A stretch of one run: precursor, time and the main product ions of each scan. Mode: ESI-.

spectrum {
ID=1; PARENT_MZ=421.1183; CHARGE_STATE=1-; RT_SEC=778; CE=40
> 421.1193 ... 999
> 251.9224 ... 206
> 302.2740 ... 190
> 89.0091 ... 183
> 186.9308 ... 180
}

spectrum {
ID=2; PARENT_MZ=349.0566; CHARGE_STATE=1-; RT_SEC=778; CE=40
> 304.9103 ... 999
> 217.0349 ... 725
> 79.1518 ... 581
> 135.3883 ... 547
}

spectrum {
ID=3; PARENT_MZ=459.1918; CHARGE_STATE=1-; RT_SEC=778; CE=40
> 154.9479 ... 999
> 302.2818 ... 683
> 275.2629 ... 516
> 101.1394 ... 497
> 83.0605 ... 495
> 74.9084 ... 438
}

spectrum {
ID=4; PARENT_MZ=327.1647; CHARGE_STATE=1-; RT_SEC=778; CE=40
> 327.1647 ... 999
> 199.0076 ... 338
> 172.9446 ... 172
> 80.0369 ... 144
> 122.0211 ... 144
}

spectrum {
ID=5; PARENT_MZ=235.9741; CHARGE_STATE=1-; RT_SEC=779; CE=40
> 59.0140 ... 999
> 191.9845 ... 85
> 235.9742 ... 53
> 208.9509 ... 32
}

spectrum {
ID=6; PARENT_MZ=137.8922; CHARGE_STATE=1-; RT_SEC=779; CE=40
> 137.8923 ... 999
> 104.4890 ... 161
> 74.0143 ... 122
> 52.8274 ... 118
> 81.1995 ... 106
}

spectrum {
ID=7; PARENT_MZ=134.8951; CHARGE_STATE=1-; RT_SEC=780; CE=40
> 134.8951 ... 999
> 99.9262 ... 61
> 117.9191 ... 6
> 99.0538 ... 5
}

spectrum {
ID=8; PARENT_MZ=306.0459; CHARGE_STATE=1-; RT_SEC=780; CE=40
> 288.0355 ... 999
> 174.0245 ... 875
> 175.0210 ... 750
> 306.0457 ... 259
> 131.0142 ... 257
> 130.0177 ... 203
> 262.0384 ... 151
> 244.0283 ... 113
> 97.9729 ... 75
> 172.1878 ... 74
> 201.0945 ... 68
}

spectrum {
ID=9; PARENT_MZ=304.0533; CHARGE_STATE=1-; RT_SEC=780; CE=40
> 286.0424 ... 999
> 173.0279 ... 904
> 174.0248 ... 658
> 304.0501 ... 463
> 287.0394 ... 311
> 151.1112 ... 263
> 302.2918 ... 253
> 172.0306 ... 249
> 242.9555 ... 241
> 142.9258 ... 216
> 84.9305 ... 210
}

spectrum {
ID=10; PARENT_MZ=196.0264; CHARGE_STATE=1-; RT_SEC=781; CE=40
> 132.0133 ... 999
> 133.0099 ... 688
> 176.0203 ... 632
> 178.0164 ... 416
> 65.0020 ... 387
> 124.0744 ... 299
> 130.0171 ... 285
> 94.0346 ... 260
}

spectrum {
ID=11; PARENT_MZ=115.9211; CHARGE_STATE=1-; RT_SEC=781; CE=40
> 115.9210 ... 999
> 99.9261 ... 395
}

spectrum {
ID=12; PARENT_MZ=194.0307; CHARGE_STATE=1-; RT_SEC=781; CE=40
> 101.1323 ... 999
> 130.0170 ... 893
> 59.0139 ... 832
> 80.1006 ... 764
}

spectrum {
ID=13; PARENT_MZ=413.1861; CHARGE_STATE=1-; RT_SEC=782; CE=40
> 168.9635 ... 999
> 154.9479 ... 249
> 302.2927 ... 117
> 413.1811 ... 97
> 186.9731 ... 91
> 142.1662 ... 67
> 345.2421 ... 65
> 92.9728 ... 61
}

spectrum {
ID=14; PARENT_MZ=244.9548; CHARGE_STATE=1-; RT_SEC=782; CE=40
> 142.9253 ... 999
> 244.9554 ... 477
> 143.9250 ... 63
}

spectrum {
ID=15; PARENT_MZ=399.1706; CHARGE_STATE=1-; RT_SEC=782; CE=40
> 154.9478 ... 999
> 399.1709 ... 111
> 172.9577 ... 80
> 381.1588 ... 32
}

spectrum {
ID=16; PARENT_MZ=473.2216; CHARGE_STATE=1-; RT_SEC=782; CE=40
> 119.4152 ... 999
> 59.0140 ... 994
> 73.7159 ... 992
> 68.2328 ... 967
> 63.7996 ... 937
}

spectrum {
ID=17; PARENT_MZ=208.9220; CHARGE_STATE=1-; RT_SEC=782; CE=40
> 178.9115 ... 999
> 59.0138 ... 185
> 208.9221 ... 183
> 81.5787 ... 107
> 60.1586 ... 105
}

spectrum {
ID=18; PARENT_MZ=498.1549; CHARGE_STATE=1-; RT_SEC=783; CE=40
> 456.1400 ... 999
> 438.1328 ... 444
> 302.2990 ... 389
> 192.1928 ... 326
> 305.0471 ... 320
> 369.4508 ... 316
> 52.0420 ... 309
> 299.3525 ... 307
> 86.9806 ... 282
> 252.0655 ... 272
> 63.9096 ... 261
}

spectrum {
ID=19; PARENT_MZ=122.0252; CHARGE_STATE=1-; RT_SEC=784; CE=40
> 122.0252 ... 999
> 94.0303 ... 893
> 66.0350 ... 468
> 95.9893 ... 165
}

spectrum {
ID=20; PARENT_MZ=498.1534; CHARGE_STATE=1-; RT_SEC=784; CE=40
> 456.1427 ... 999
> 133.9967 ... 348
> 331.0172 ... 343
> 179.8914 ... 289
}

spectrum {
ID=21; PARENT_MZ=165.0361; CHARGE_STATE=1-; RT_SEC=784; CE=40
> 145.0298 ... 999
> 118.9246 ... 371
> 149.0096 ... 318
> 57.4210 ... 211
> 73.7771 ... 180
> 55.6430 ... 178
> 63.1581 ... 178
> 69.7719 ... 172
> 79.6577 ... 168
}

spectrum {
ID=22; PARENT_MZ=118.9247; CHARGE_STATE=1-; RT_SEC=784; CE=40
> 118.9246 ... 999
> 101.9241 ... 32
> 99.9261 ... 21
}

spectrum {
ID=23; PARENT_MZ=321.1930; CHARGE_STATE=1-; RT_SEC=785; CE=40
> 321.1927 ... 999
> 76.9703 ... 436
> 303.1822 ... 422
> 94.9808 ... 98
> 150.9894 ... 90
> 305.1617 ... 70
> 287.1518 ... 61
> 134.9944 ... 38
> 74.9909 ... 37
> 152.9685 ... 35
> 136.9734 ... 28
> 149.0099 ... 22
> 304.1842 ... 22
> 93.0015 ... 20
}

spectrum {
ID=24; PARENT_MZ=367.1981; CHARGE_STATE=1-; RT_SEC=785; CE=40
> 302.2856 ... 999
> 198.1129 ... 980
> 179.0275 ... 959
> 80.0454 ... 876
> 187.0423 ... 865
}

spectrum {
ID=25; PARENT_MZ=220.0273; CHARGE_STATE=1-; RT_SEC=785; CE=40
> 220.0272 ... 999
> 89.0027 ... 83
> 88.0059 ... 36
> 143.9250 ... 32
> 202.0168 ... 29
> 117.9289 ... 27
> 202.8519 ... 26
> 87.0069 ... 22
> 176.0207 ... 20
> 142.9250 ... 17
> 118.9255 ... 16
> 101.1370 ... 13
> 68.9576 ... 12
}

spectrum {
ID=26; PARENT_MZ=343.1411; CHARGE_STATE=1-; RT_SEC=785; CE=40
> 343.1422 ... 999
> 142.9253 ... 735
> 141.9285 ... 608
> 99.9259 ... 414
> 177.9032 ... 337
> 176.8949 ... 326
> 115.9210 ... 218
> 302.2866 ... 140
> 194.9066 ... 138
> 138.8911 ... 137
> 240.8162 ... 135
> 284.8318 ... 132
> 87.0180 ... 117
}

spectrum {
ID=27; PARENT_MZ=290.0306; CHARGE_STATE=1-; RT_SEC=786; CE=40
> 290.0327 ... 999
> 144.0326 ... 308
> 131.0142 ... 287
> 145.0286 ... 270
}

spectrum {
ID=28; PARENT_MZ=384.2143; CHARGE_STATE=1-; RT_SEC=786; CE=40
> 59.0140 ... 999
> 282.3392 ... 162
> 265.9397 ... 156
> 102.0289 ... 143
> 68.9355 ... 123
}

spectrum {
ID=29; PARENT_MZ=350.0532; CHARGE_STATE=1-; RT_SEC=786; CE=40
> 219.0284 ... 999
> 116.3678 ... 966
> 60.6402 ... 896
> 88.9062 ... 834
> 58.3546 ... 816
}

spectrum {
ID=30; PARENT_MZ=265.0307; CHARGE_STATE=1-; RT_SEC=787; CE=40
> 133.0095 ... 999
> 221.0248 ... 246
> 131.0141 ... 209
> 265.0330 ... 201
> 247.0200 ... 88
> 142.9254 ... 66
> 187.8148 ... 44
> 255.0697 ... 41
> 59.0139 ... 41
> 241.2269 ... 41
> 243.9852 ... 39
> 214.0816 ... 35
}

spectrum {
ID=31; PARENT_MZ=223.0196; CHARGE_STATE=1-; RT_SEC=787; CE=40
> 223.0224 ... 999
> 179.0138 ... 167
> 126.8777 ... 118
> 153.0883 ... 100
> 144.1289 ... 97
}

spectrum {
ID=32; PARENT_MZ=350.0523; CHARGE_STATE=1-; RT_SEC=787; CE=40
> 186.0198 ... 999
> 219.0261 ... 991
> 218.0302 ... 845
> 177.8315 ... 801
> 99.1213 ... 793
> 289.1273 ... 790
> 280.3187 ... 790
}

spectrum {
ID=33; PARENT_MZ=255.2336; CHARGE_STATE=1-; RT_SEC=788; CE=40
> 255.2337 ... 999
> 93.0017 ... 6
}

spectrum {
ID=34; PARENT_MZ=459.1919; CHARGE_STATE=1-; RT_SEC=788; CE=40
> 302.3062 ... 999
> 154.9483 ... 719
> 302.2711 ... 555
> 80.9723 ... 550
> 361.0333 ... 530
> 178.8719 ... 437
}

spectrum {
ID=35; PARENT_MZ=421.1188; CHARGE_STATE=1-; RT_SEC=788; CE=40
> 421.1194 ... 999
> 302.2996 ... 256
> 71.9359 ... 171
> 55.9303 ... 170
> 137.0626 ... 154
> 70.0398 ... 152
}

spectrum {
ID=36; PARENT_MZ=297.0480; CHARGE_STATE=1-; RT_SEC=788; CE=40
> 297.0479 ... 999
> 149.0102 ... 587
> 264.9846 ... 317
> 59.0700 ... 80
}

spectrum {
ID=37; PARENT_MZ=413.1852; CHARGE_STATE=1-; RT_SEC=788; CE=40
> 168.9635 ... 999
> 154.9479 ... 208
> 413.1855 ... 117
> 59.0140 ... 87
> 212.9091 ... 51
}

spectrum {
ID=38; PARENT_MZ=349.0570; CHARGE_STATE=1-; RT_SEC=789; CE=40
> 80.9653 ... 999
> 302.3013 ... 542
> 218.0314 ... 487
> 76.9786 ... 294
> 297.0459 ... 292
> 100.1165 ... 265
> 193.1966 ... 259
}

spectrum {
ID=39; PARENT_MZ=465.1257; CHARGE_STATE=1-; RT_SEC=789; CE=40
> 465.1274 ... 999
> 116.9289 ... 774
> 421.1214 ... 611
> 104.1000 ... 376
> 50.9582 ... 344
> 75.9109 ... 343
}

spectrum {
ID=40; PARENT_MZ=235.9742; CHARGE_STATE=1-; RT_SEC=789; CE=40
> 59.0140 ... 999
> 191.9845 ... 79
> 235.9741 ... 44
> 208.9508 ... 33
}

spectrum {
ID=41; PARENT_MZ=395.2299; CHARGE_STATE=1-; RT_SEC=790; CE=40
> 59.0141 ... 999
> 129.9042 ... 81
> 108.0926 ... 77
> 157.0018 ... 72
}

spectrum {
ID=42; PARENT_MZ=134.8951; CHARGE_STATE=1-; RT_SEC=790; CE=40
> 134.8950 ... 999
> 99.9261 ... 56
}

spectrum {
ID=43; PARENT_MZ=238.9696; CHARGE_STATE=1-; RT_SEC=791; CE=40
> 59.0141 ... 999
> 223.0285 ... 270
> 116.9289 ... 144
> 52.8671 ... 81
> 58.2351 ... 71
> 59.4479 ... 71
}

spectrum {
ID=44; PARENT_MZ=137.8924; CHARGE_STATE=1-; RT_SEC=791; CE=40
> 137.8917 ... 999
> 122.4391 ... 130
}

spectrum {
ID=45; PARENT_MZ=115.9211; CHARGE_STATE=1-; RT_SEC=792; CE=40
> 115.9210 ... 999
> 99.9261 ... 400
> 100.9263 ... 13
}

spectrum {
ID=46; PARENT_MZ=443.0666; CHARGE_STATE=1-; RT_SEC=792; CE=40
> 120.0128 ... 999
> 132.9026 ... 958
> 129.8979 ... 948
> 260.9005 ... 925
> 56.0501 ... 908
> 71.0701 ... 908
}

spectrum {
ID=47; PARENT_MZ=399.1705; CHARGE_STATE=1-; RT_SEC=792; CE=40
> 154.9478 ... 999
> 399.1689 ... 104
> 172.9580 ... 78
> 381.1605 ... 32
}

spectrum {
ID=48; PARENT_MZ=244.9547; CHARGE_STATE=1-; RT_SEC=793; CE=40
> 142.9253 ... 999
> 244.9554 ... 466
> 143.9255 ... 66
}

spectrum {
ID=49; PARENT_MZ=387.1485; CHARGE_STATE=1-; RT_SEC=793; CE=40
> 116.9287 ... 999
> 387.1456 ... 614
> 129.9065 ... 315
> 343.1413 ... 314
> 264.2365 ... 281
> 172.9182 ... 265
}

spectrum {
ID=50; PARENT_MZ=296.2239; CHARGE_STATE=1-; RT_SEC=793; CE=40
> 296.2258 ... 999
> 116.9292 ... 190
> 101.9692 ... 162
> 115.9401 ... 153
> 239.2390 ... 147
> 97.0173 ... 143
}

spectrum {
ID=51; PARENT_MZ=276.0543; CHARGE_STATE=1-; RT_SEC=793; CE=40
> 131.0141 ... 999
> 130.0173 ... 768
> 276.0551 ... 460
> 145.0295 ... 420
> 144.0334 ... 307
> 232.0477 ... 263
> 142.9257 ... 217
> 261.8641 ... 116
> 224.8784 ... 111
> 143.9260 ... 104
> 239.1924 ... 95
> 114.0447 ... 88
}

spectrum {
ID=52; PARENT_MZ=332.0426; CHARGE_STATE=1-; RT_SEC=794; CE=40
> 142.9253 ... 999
> 332.0396 ... 654
> 314.0328 ... 518
> 302.2715 ... 382
> 143.9251 ... 376
> 302.3047 ... 352
> 146.8476 ... 282
> 52.9304 ... 257
}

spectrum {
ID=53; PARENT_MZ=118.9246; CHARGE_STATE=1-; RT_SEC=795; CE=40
> 118.9246 ... 999
> 101.9244 ... 48
> 99.9259 ... 18
> 65.9279 ... 6
}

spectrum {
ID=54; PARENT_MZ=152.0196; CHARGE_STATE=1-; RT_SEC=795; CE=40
> 132.0132 ... 999
> 133.0096 ... 397
> 152.0201 ... 174
> 137.1001 ... 80
> 112.0841 ... 67
}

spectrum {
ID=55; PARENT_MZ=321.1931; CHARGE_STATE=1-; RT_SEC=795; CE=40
> 321.1927 ... 999
> 76.9703 ... 453
> 303.1821 ... 409
> 94.9810 ... 87
> 150.9891 ... 80
> 305.1614 ... 67
> 287.1516 ... 55
> 134.9938 ... 39
> 152.9681 ... 37
> 74.9911 ... 30
> 136.9735 ... 27
> 93.0016 ... 20
> 149.0097 ... 18
> 304.1841 ... 14
}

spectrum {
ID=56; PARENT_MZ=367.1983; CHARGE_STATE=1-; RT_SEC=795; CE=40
> 129.5440 ... 999
> 77.8681 ... 967
> 67.5428 ... 957
> 86.5058 ... 940
> 119.5150 ... 902
> 96.6307 ... 901
}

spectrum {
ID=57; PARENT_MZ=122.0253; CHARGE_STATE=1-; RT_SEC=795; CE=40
> 94.0304 ... 999
> 122.0253 ... 940
> 66.0353 ... 423
> 104.1292 ... 194
}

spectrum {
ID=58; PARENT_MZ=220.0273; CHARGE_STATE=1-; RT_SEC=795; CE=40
> 220.0272 ... 999
> 89.0025 ... 79
> 88.0061 ... 50
> 143.9249 ... 41
> 202.8512 ... 25
> 117.9292 ... 24
> 87.0068 ... 22
> 175.9512 ... 20
> 202.0169 ... 19
> 118.9245 ... 16
> 176.0199 ... 14
> 82.0585 ... 14
}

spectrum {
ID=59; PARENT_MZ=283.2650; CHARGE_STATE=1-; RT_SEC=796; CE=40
> 283.2649 ... 999
> 239.2019 ... 12
}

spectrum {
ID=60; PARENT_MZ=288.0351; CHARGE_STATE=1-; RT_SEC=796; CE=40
> 288.0357 ... 999
> 142.9250 ... 187
> 149.1336 ... 122
> 83.8700 ... 90
}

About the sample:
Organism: Mus musculus
Instrument: Thermo Q Exactive HF hybrid Orbitrap
Material: anterior cingulate cortex
Genotype: FMR1 knockout
This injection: treatment: KO; chromatography: Reversed phase; Thermo Hypersil GOLD aQ (100 x 2.1mm,1.9um); sample source: Anterior Cingulate Cortex
Project: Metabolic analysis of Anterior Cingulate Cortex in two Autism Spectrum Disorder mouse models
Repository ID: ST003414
